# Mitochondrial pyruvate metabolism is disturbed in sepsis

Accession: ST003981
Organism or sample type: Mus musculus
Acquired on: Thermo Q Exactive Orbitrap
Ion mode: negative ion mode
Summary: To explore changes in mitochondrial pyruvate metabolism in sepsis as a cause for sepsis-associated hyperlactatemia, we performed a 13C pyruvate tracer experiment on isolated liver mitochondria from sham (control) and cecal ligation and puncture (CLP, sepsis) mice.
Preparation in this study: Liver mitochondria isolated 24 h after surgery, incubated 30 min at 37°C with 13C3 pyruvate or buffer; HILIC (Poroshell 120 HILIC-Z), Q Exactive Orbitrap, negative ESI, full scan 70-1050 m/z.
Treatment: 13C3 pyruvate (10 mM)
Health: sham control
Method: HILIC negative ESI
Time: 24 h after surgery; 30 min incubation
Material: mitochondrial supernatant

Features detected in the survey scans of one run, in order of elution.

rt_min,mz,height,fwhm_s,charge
28.71,380.242,3.1e5,7,-
28.72,423.321,1.1e6,41,1
28.73,299.232,3.0e6,16,-
28.73,429.296,1.5e6,20,-
28.73,398.290,1.1e6,47,1
28.73,384.274,9.8e5,29,-
28.73,408.274,4.9e5,18,-
28.73,368.326,4.9e5,13,-
28.74,415.316,1.2e6,30,1
28.74,298.237,4.6e5,20,-
28.74,437.320,4.4e5,13,-
28.74,495.354,3.2e5,6,-
28.74,415.280,3.2e5,14,-
28.75,295.238,7.1e5,16,-
28.76,213.074,4.1e5,102,-
28.77,379.258,7.6e5,48,-
28.77,397.278,3.9e5,20,-
28.77,461.301,3.6e5,55,-
28.78,389.256,3.5e5,13,-
28.78,335.209,3.4e5,14,-
28.78,181.123,3.3e5,36,-
28.79,457.327,5.3e5,13,-
28.79,100.077,3.4e5,153,-
28.80,352.247,3.0e6,21,1
28.80,136.077,3.3e5,97,-
28.80,170.155,3.2e5,13,-
28.81,444.307,1.1e6,18,-
28.81,300.236,4.9e5,17,-
28.81,313.248,3.6e5,54,-
28.81,215.074,3.4e5,11,-
28.81,370.258,1.3e6,14,1
28.81,262.180,1.2e6,14,-
28.81,338.268,6.7e5,62,-
28.81,384.285,5.9e5,22,-
28.81,372.274,3.4e5,18,-
28.81,98.061,3.1e5,11,-
28.82,399.285,2.8e6,14,1
28.82,436.317,1.5e6,13,-
28.82,247.169,6.1e5,16,-
28.82,419.254,6.0e5,17,-
28.82,254.248,5.6e5,12,-
28.82,238.108,3.0e5,88,-
28.83,197.154,1.2e6,26,-
28.83,361.211,5.4e5,14,-
28.85,427.353,3.2e5,18,-
28.86,480.344,4.7e5,20,-
28.86,333.253,3.8e5,21,-
28.86,241.155,3.2e5,14,-
28.86,439.280,3.1e5,14,-
28.86,250.180,3.1e5,27,-
28.87,453.369,9.2e6,18,-
28.87,393.347,7.4e6,18,1
28.87,422.290,3.1e5,32,-
28.87,310.237,3.1e5,51,-
28.88,431.321,3.1e5,16,-
28.89,429.324,1.0e6,18,-
28.90,297.151,1.0e7,14,1
28.90,454.372,2.4e6,19,-
28.90,358.277,3.2e5,13,-
28.91,470.396,3.4e5,21,-
28.92,381.238,3.8e5,20,-
28.93,364.247,4.1e5,66,-
28.94,352.211,3.5e5,16,-
28.95,455.375,3.7e5,21,-
28.95,579.494,3.5e5,102,-
28.96,392.242,8.8e5,13,1
28.96,336.300,3.1e5,10,-
28.97,213.074,3.7e5,12,-
28.97,459.286,3.2e5,13,-
28.98,332.221,7.4e5,17,-
28.99,206.155,4.0e5,25,-
29.00,271.227,2.2e6,17,1
29.00,343.294,4.8e5,20,-
29.01,346.258,8.9e5,29,-
29.01,213.168,3.3e5,17,-
29.01,293.211,3.1e5,18,-
29.02,466.364,5.4e5,16,-
29.02,417.274,4.2e5,95,-
29.02,436.289,3.1e5,23,-
29.03,437.337,1.4e6,14,1
29.03,295.226,1.1e6,18,-
29.03,578.490,7.8e5,112,-
29.03,477.297,4.0e5,50,-
29.05,497.322,5.0e5,23,-
29.07,311.269,1.1e6,18,-
29.08,441.296,1.6e6,17,-
29.08,435.285,1.2e6,29,-
29.08,475.317,5.9e5,21,-
29.08,405.275,5.0e5,52,-
29.08,186.150,3.7e5,22,-
29.09,433.306,2.1e6,13,-
29.09,347.232,5.1e5,38,-
29.09,393.310,3.0e5,13,-
29.10,465.333,2.1e6,14,1
29.10,221.154,1.4e6,13,-
29.10,308.222,5.3e5,24,-
29.10,531.344,3.5e5,20,-
29.13,401.256,9.8e5,17,-
29.14,426.304,2.3e6,14,-
29.15,336.253,1.4e6,54,-
